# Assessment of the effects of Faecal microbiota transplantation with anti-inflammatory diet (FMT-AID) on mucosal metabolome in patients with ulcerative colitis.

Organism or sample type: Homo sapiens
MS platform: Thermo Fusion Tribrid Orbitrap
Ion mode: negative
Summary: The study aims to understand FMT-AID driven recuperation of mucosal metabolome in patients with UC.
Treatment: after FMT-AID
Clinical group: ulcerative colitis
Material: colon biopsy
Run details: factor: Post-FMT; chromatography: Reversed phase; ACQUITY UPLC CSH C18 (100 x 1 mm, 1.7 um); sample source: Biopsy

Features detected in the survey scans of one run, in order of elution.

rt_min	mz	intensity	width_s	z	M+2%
11.49	395.242	2.7e4	12	-	-
11.49	427.180	2.3e4	12	-	-
11.49	725.523	1.9e4	46	-	-
11.49	518.363	1.4e4	10	-	-
11.52	504.310	2.3e5	10	1	-
11.52	508.342	9.9e4	10	1	-
11.52	513.276	5.4e4	120	-	-
11.52	354.151	4.5e4	10	-	-
11.52	377.143	4.4e4	7	-	-
11.52	789.226	4.2e4	17	1	-
11.52	339.254	2.9e4	12	-	-
11.52	810.758	2.8e4	7	1	-
11.52	375.232	2.6e4	130	-	-
11.52	766.542	2.4e4	34	1	-
11.52	293.176	2.2e4	30	-	-
11.52	450.272	1.6e4	63	-	-
11.52	702.509	1.4e4	17	-	-
11.52	754.542	1.3e4	7	-	-
11.52	798.532	1.3e4	17	-	-
11.55	746.515	1.6e5	20	1	-
11.55	742.542	1.1e5	27	1	15
11.55	826.563	1.1e5	37	1	-
11.55	850.562	6.3e4	34	1	-
11.55	716.525	5.8e4	20	1	-
11.55	506.287	4.2e4	7	-	-
11.55	672.499	3.6e4	14	-	-
11.55	489.287	3.3e4	37	-	-
11.55	77.613	2.7e4	22	-	-
11.55	736.530	2.1e4	24	-	-
11.55	752.524	1.8e4	17	-	-
11.55	750.547	1.5e4	9	-	-
11.55	772.532	1.4e4	19	-	-
11.55	762.568	1.3e4	12	-	-
11.55	339.216	1.3e4	10	-	-
11.58	548.410	5.1e4	18	1	-
11.58	369.175	3.9e4	17	-	-
11.58	786.567	3.9e4	37	1	-
11.58	550.353	3.9e4	7	-	-
11.58	728.525	3.0e4	22	1	-
11.58	269.249	2.7e4	12	-	-
11.58	585.330	2.1e4	18	-	-
11.58	703.279	2.0e4	15	-	-
11.58	720.270	1.6e4	12	-	-
11.58	185.118	1.5e4	73	-	-
11.58	766.502	1.3e4	27	-	-
11.61	568.363	2.2e5	9	1	-
11.61	443.248	1.7e5	14	1	-
11.61	489.254	4.6e4	12	1	-
11.61	370.297	4.3e4	9	-	-
11.61	831.597	3.2e4	37	-	-
11.61	885.551	1.6e4	19	-	-
11.61	276.161	1.6e4	10	-	-
11.61	553.495	1.5e4	31	-	-
11.61	582.530	1.1e4	9	-	-
11.64	530.287	1.5e5	9	1	-
11.64	562.225	5.4e4	9	-	-
11.64	580.363	2.8e4	9	-	-
11.64	325.198	1.8e4	52	-	-
11.66	492.310	5.1e4	10	-	-
11.66	392.209	3.2e4	68	-	-
11.66	598.507	2.9e4	20	-	-
11.66	462.281	2.8e4	7	-	-
11.66	410.328	2.6e4	12	-	-
11.66	494.326	2.5e4	6	-	-
11.66	628.553	2.3e4	15	-	-
11.66	789.587	1.3e4	19	-	-
11.69	852.578	1.2e5	29	1	16
11.69	596.527	8.5e4	22	1	-
11.69	610.543	4.9e4	18	1	-
11.69	548.298	3.5e4	10	-	-
11.69	600.523	3.4e4	18	-	-
11.69	581.527	3.3e4	17	-	-
11.69	530.326	3.1e4	15	-	-
11.69	719.275	2.3e4	6	-	-
11.69	609.559	1.7e4	13	-	-
11.69	291.164	1.6e4	70	-	-
11.69	150.934	1.5e4	48	-	-
11.69	514.277	1.4e4	13	-	-
11.69	552.465	1.3e4	6	-	-
11.69	355.159	1.1e4	12	-	-
11.72	307.265	1.7e5	15	1	-
11.72	778.563	1.5e5	31	1	11
11.72	160.977	8.9e4	59	-	-
11.72	407.189	7.9e4	27	1	-
11.72	194.924	7.8e4	55	-	-
11.72	253.218	7.4e4	10	-	-
11.72	582.512	5.5e4	20	1	-
11.72	744.425	4.9e4	10	1	-
11.72	775.599	4.3e4	36	1	-
11.72	672.508	3.8e4	10	1	-
11.72	802.563	3.8e4	53	1	-
11.72	353.143	3.8e4	10	-	-
11.72	148.919	3.7e4	46	-	-
11.72	375.276	3.0e4	6	-	-
11.72	353.307	2.8e4	15	-	-
11.72	401.149	2.1e4	8	-	-
11.72	896.566	2.0e4	27	1	-
11.72	217.952	1.7e4	39	-	-
11.72	447.145	1.6e4	44	-	-
11.72	824.547	1.6e4	17	-	-
